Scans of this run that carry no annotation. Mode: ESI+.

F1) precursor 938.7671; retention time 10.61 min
{872.727, 88}
{498.898, 88}
{430.915, 246}
{394.885, 95}
{363.939, 90}
{362.923, 104}
{294.943, 147}
{226.947, 999}
{200.948, 77}
{158.963, 211}

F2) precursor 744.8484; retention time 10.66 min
{680.580, 130}
{404.911, 110}
{336.927, 343}
{270.981, 120}
{270.953, 71}
{269.991, 83}
{226.950, 327}
{200.951, 999}
{158.964, 63}
{135.004, 148}

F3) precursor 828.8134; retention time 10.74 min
{472.903, 106}
{463.302, 313}
{430.921, 76}
{362.928, 154}
{352.896, 234}
{270.976, 75}
{226.951, 999}
{216.927, 253}
{200.951, 195}
{158.965, 133}

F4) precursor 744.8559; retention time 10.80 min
{680.564, 89}
{406.950, 58}
{404.910, 92}
{336.923, 270}
{270.980, 162}
{265.939, 55}
{226.952, 182}
{200.951, 999}
{158.963, 107}
{135.004, 96}

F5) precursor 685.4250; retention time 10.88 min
{685.429, 999}
{619.525, 71}
{343.223, 68}
{326.903, 55}
{226.950, 152}
{216.930, 52}
{209.030, 51}
{158.961, 104}

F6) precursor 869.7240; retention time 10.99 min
{869.716, 684}
{867.692, 100}
{615.478, 105}
{587.477, 130}
{430.906, 262}
{362.918, 205}
{294.939, 140}
{291.189, 89}
{226.951, 999}
{158.966, 235}

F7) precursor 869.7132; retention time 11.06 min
{869.726, 744}
{867.672, 130}
{615.504, 162}
{613.470, 130}
{430.910, 202}
{362.931, 216}
{293.217, 116}
{256.963, 133}
{226.951, 999}
{158.962, 182}

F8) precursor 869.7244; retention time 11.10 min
{869.728, 824}
{867.708, 222}
{430.907, 171}
{362.924, 401}
{321.241, 213}
{294.947, 125}
{293.210, 169}
{291.185, 147}
{226.949, 999}
{158.966, 311}

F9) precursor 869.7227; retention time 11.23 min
{869.712, 717}
{867.698, 509}
{613.485, 127}
{587.458, 120}
{430.913, 176}
{430.879, 113}
{319.225, 210}
{256.958, 112}
{226.951, 999}
{158.965, 148}

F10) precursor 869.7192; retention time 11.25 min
{869.718, 678}
{867.698, 315}
{614.490, 68}
{430.913, 99}
{362.921, 219}
{326.959, 66}
{321.232, 82}
{319.220, 219}
{226.953, 999}
{158.961, 200}

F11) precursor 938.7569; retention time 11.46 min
{936.787, 77}
{871.721, 94}
{566.882, 115}
{430.891, 236}
{362.927, 209}
{294.947, 151}
{226.952, 999}
{226.894, 77}
{158.967, 169}
{135.001, 81}

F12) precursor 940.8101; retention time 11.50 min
{871.732, 71}
{869.732, 97}
{498.899, 92}
{430.915, 286}
{362.922, 339}
{294.940, 73}
{270.987, 69}
{227.950, 79}
{226.953, 999}
{158.951, 110}

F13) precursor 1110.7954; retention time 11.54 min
{770.869, 149}
{702.840, 373}
{634.858, 150}
{566.879, 334}
{498.907, 399}
{430.905, 752}
{362.927, 757}
{294.943, 286}
{226.953, 999}
{226.924, 103}

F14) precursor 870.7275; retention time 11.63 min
{868.724, 112}
{868.668, 123}
{867.708, 141}
{498.908, 104}
{430.911, 141}
{362.930, 368}
{294.931, 130}
{270.985, 75}
{226.952, 999}
{158.965, 146}

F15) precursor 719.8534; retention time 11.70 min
{312.040, 134}
{311.014, 109}
{294.933, 86}
{243.944, 236}
{227.941, 101}
{226.952, 999}
{226.920, 169}
{200.962, 108}
{176.067, 209}
{158.962, 242}

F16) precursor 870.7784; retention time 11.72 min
{868.659, 122}
{867.716, 109}
{430.901, 100}
{362.916, 188}
{319.222, 137}
{294.938, 65}
{291.189, 104}
{256.967, 87}
{226.952, 999}
{158.960, 120}

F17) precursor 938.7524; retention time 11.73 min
{871.722, 68}
{566.893, 88}
{498.897, 72}
{430.916, 202}
{362.929, 148}
{354.969, 54}
{294.937, 135}
{243.945, 118}
{226.953, 999}
{158.968, 126}

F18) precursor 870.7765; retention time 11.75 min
{868.653, 84}
{867.686, 113}
{566.883, 95}
{430.920, 158}
{362.926, 211}
{294.937, 128}
{291.192, 97}
{270.976, 87}
{226.951, 999}
{158.966, 181}

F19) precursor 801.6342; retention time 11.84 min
{801.629, 390}
{433.289, 219}
{430.910, 126}
{402.271, 69}
{369.235, 145}
{369.183, 61}
{362.926, 97}
{294.937, 119}
{226.950, 999}
{158.962, 157}

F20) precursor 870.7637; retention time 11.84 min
{868.717, 149}
{868.654, 70}
{867.677, 132}
{498.907, 67}
{430.909, 169}
{362.924, 285}
{291.194, 74}
{256.960, 86}
{226.949, 999}
{158.962, 176}

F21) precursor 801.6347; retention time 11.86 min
{801.641, 746}
{434.285, 90}
{433.288, 332}
{430.895, 89}
{401.261, 124}
{370.239, 86}
{369.236, 409}
{362.917, 155}
{226.951, 999}
{158.965, 139}

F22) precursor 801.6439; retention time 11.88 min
{801.638, 999}
{434.297, 190}
{433.291, 554}
{430.919, 112}
{401.266, 264}
{370.245, 91}
{369.238, 389}
{362.928, 130}
{226.945, 736}
{158.966, 222}

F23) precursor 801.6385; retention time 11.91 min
{801.633, 999}
{434.296, 125}
{433.294, 484}
{401.261, 153}
{370.240, 77}
{369.239, 367}
{362.929, 88}
{294.942, 67}
{226.953, 440}
{158.967, 97}

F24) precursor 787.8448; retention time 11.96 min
{419.292, 82}
{362.926, 111}
{312.040, 85}
{311.006, 98}
{294.938, 77}
{243.938, 143}
{227.954, 102}
{226.952, 999}
{158.966, 219}
{158.945, 71}

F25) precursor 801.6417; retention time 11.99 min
{801.641, 999}
{434.297, 141}
{433.292, 485}
{430.923, 61}
{401.264, 172}
{370.242, 85}
{369.241, 558}
{362.928, 56}
{226.953, 336}
{158.965, 49}

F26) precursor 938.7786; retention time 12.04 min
{801.610, 74}
{801.524, 64}
{566.903, 93}
{498.876, 102}
{430.915, 166}
{362.923, 276}
{294.932, 89}
{270.972, 76}
{226.952, 999}
{200.956, 78}

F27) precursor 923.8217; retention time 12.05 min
{498.897, 132}
{447.909, 176}
{430.924, 200}
{379.915, 116}
{362.929, 186}
{294.949, 144}
{243.938, 195}
{228.953, 98}
{227.951, 90}
{226.953, 999}

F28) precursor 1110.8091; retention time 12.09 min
{702.863, 83}
{634.881, 180}
{566.890, 262}
{498.900, 473}
{430.918, 773}
{362.924, 467}
{294.922, 152}
{226.953, 999}
{226.922, 135}
{158.964, 90}

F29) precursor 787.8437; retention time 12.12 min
{430.915, 133}
{379.908, 120}
{378.924, 123}
{362.921, 114}
{294.944, 115}
{243.944, 230}
{226.951, 999}
{200.952, 107}
{174.953, 132}
{158.961, 151}

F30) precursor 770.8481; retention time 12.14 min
{430.908, 46}
{362.921, 217}
{294.934, 143}
{226.950, 999}
{158.965, 230}

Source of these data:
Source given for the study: animalia
Acquired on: maXis
Preparation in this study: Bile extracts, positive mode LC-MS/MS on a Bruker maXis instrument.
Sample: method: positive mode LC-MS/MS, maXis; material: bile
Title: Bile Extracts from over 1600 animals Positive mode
